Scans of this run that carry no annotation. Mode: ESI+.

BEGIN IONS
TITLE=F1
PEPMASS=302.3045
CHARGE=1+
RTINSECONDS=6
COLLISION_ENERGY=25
129.9984 3
197.1953 3
230.8508 3
302.3040 100
END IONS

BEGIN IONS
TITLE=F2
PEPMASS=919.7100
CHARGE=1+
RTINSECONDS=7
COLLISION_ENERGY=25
89.9166 81
102.1197 100
144.9000 99
268.1872 93
694.3055 99
END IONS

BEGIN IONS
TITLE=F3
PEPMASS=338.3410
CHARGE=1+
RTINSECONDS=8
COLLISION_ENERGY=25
81.0704 18
83.0857 26
88.1123 22
97.1014 22
135.1164 27
301.2404 33
303.3057 21
321.3175 29
330.7888 17
331.7394 17
338.3400 100
END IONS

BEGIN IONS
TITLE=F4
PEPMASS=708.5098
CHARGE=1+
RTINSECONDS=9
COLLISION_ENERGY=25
101.9397 12
227.1772 31
227.1993 16
262.8403 15
301.2310 25
456.7870 16
495.2628 74
551.3264 79
607.3914 100
663.4488 54
END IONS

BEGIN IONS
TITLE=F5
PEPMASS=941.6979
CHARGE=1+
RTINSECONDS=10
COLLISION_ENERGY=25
103.0606 25
215.7873 24
301.2267 34
900.3812 24
941.7013 100
END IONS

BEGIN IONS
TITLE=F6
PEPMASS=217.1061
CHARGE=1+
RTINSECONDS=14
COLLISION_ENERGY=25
80.9482 5
83.0491 3
84.0503 2
85.0652 3
89.0601 4
101.0599 6
109.1005 3
111.0442 22
129.0544 6
133.1010 4
143.0703 5
155.0699 41
173.0805 51
199.0961 7
217.1052 100
END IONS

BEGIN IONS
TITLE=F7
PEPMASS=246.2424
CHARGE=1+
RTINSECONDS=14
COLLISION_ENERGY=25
246.1125 9
246.1489 7
246.1818 7
246.2132 5
246.2425 100
END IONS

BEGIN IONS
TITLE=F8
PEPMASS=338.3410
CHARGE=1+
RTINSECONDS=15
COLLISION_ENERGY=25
81.0703 20
83.0855 24
88.1123 33
95.0858 17
97.1016 23
109.1013 15
121.1002 20
135.1160 17
164.0820 20
199.0390 16
301.2109 26
321.3156 25
338.3399 100
END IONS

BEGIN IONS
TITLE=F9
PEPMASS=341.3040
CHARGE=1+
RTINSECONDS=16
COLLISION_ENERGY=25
80.9479 18
95.0858 22
109.1013 30
123.1179 15
299.2582 19
301.2030 24
301.2420 26
341.3029 100
END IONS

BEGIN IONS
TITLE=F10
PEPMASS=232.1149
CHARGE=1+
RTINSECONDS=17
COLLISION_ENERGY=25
86.9182 3
232.1146 100
END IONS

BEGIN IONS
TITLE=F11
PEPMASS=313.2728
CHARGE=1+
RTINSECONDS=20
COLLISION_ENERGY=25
81.0701 9
83.0857 9
85.1015 14
95.0858 15
97.1012 8
109.1011 9
123.1167 14
144.8878 7
175.1235 5
223.8073 7
239.2362 8
271.2250 16
301.2101 14
313.2722 100
END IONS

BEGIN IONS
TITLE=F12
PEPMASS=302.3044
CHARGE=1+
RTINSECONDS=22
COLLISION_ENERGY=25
302.1418 13
302.2117 3
302.2685 8
302.3037 100
END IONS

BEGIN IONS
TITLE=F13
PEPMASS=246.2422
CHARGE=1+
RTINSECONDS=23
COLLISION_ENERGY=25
187.0935 3
246.2422 100
END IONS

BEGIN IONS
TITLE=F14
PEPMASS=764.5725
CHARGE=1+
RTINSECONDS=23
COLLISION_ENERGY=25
102.1279 100
109.1024 5
207.0102 5
467.3734 9
491.3731 15
575.5014 12
584.4521 6
623.5023 20
661.5373 5
666.8461 5
END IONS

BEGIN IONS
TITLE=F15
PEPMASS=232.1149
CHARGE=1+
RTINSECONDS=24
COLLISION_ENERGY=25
218.0218 3
232.1146 100
END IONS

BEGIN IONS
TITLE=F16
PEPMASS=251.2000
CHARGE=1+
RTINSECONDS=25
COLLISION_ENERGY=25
79.0548 11
81.0702 21
85.1011 12
92.0080 8
93.0699 16
95.0856 23
97.0647 12
99.0805 17
107.0855 23
109.1012 20
110.9382 12
113.0961 16
119.0849 20
121.1013 26
131.0848 13
133.1009 19
135.0800 16
135.1165 13
145.1003 14
149.0957 15
149.1311 12
153.0890 9
159.1168 15
161.1329 8
167.1423 11
215.1787 31
233.1897 30
251.1994 100
END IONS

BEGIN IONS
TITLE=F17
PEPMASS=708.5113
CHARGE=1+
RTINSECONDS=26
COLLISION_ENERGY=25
81.9652 14
262.8457 17
301.2438 27
495.2646 100
551.3280 98
607.3885 92
663.4507 59
END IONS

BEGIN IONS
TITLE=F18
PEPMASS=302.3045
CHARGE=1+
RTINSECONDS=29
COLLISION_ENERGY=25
301.2185 4
302.1401 9
302.1771 4
302.2687 10
302.3042 100
END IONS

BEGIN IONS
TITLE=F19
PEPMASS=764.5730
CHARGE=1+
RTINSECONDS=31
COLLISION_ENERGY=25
102.1279 100
226.8786 9
226.9002 9
301.2130 8
336.9013 4
412.1520 5
467.3695 13
491.3716 13
575.4998 8
623.4969 16
END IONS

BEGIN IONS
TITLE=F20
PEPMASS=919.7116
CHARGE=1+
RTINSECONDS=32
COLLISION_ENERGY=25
110.9415 92
123.7428 92
190.6096 91
266.5074 100
END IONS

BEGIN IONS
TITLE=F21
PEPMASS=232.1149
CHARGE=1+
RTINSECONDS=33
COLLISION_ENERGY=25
232.0593 3
232.0902 4
232.1149 100
232.1706 6
232.2068 3
END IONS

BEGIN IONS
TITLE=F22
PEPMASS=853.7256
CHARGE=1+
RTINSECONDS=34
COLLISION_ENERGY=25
86.0211 5
266.7271 5
301.2354 15
579.5310 6
580.5345 7
597.4840 9
608.5363 5
637.9229 5
853.7222 100
END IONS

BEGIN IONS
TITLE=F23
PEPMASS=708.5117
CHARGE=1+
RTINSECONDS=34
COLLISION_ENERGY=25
150.0532 17
196.2049 17
211.8533 15
227.7832 24
227.8036 20
301.2296 21
495.2650 84
512.1594 16
551.3233 100
575.5017 21
607.3902 98
663.4505 86
END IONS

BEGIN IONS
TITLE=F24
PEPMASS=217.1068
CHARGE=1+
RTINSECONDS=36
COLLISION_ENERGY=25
80.9478 4
89.0599 4
101.0597 3
109.9566 3
111.0445 21
129.0542 8
143.0706 4
155.0702 47
173.0805 62
199.0956 7
217.1052 100
END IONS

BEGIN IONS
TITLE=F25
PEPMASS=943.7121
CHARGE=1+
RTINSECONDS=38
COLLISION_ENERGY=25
191.9238 27
301.2067 50
301.2460 68
734.8726 29
929.5577 34
943.7040 100
END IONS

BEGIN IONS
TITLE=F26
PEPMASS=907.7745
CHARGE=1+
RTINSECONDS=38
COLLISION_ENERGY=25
301.2325 6
370.0558 6
625.5128 7
907.7701 100
END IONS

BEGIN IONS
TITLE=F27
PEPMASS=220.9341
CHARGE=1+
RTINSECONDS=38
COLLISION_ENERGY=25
90.9770 100
161.1325 9
END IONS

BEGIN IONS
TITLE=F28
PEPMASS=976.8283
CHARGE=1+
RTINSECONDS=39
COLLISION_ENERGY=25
75.9926 96
231.2874 84
646.0079 100
650.4338 85
END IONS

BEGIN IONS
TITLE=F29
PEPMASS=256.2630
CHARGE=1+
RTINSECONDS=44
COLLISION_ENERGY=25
110.9391 3
232.9274 7
250.9377 5
256.2627 100
END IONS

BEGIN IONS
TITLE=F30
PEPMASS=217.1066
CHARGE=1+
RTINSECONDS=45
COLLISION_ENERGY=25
80.9483 7
83.0490 4
89.0598 6
99.1071 3
101.0597 4
111.0442 27
113.0874 3
129.0544 6
130.8586 3
133.1006 4
155.0700 41
168.0381 3
173.0803 42
199.0959 6
217.1051 100
END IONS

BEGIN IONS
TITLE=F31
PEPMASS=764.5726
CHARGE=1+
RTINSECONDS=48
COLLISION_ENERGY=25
81.0702 5
95.0861 5
102.1279 100
296.8112 4
301.2208 9
452.3259 5
467.3714 13
491.3693 9
575.4974 10
623.5032 23
END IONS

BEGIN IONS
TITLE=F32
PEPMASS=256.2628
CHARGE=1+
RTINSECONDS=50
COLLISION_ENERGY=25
102.0915 3
103.0636 3
232.9277 6
256.2626 100
END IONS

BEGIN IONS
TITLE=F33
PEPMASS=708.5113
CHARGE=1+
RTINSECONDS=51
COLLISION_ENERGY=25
183.9615 11
301.2358 29
384.8090 12
495.2653 76
525.9359 13
540.5059 13
551.3274 100
607.3929 95
663.4517 82
END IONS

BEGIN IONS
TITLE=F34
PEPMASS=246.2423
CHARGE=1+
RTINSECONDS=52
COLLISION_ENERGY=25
86.0668 3
246.2424 100
END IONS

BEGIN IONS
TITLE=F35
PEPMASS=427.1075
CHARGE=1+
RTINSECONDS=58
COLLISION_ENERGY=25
118.0863 30
159.0274 100
291.0692 66
END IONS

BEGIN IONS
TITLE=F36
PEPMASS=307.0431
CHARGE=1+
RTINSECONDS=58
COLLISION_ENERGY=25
144.0470 6
164.0817 17
175.0011 72
175.0216 22
219.1731 3
307.0425 100
END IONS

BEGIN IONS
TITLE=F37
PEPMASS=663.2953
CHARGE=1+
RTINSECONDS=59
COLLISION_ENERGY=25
148.0036 32
395.2547 22
413.2650 27
439.2019 12
484.2482 36
495.2648 65
502.2583 63
520.2689 60
538.2794 100
551.3270 44
607.3895 25
END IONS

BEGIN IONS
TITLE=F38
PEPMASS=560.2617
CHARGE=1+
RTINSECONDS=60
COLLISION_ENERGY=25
140.0583 1
140.0722 1
560.2602 100
END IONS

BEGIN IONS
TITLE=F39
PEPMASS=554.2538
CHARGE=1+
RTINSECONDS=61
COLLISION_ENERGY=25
163.9774 31
185.9599 3
201.9330 3
411.2284 27
429.2392 43
500.2222 33
518.2327 58
536.2429 67
554.2523 100
END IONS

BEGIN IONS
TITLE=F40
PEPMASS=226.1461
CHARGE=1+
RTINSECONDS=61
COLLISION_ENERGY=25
183.0909 2
211.1225 47
226.1456 100
END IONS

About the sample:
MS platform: Thermo Q Exactive Plus Orbitrap
Study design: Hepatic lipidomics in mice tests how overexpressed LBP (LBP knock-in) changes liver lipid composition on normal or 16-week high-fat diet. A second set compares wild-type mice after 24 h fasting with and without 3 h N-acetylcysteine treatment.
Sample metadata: method: positive mode, reversed phase C18; run type: pooled QC; chromatography: Reversed phase; ACQUITY UPLC CSH C18 (100 x 2.1mm,1.7um); material: Liver
Data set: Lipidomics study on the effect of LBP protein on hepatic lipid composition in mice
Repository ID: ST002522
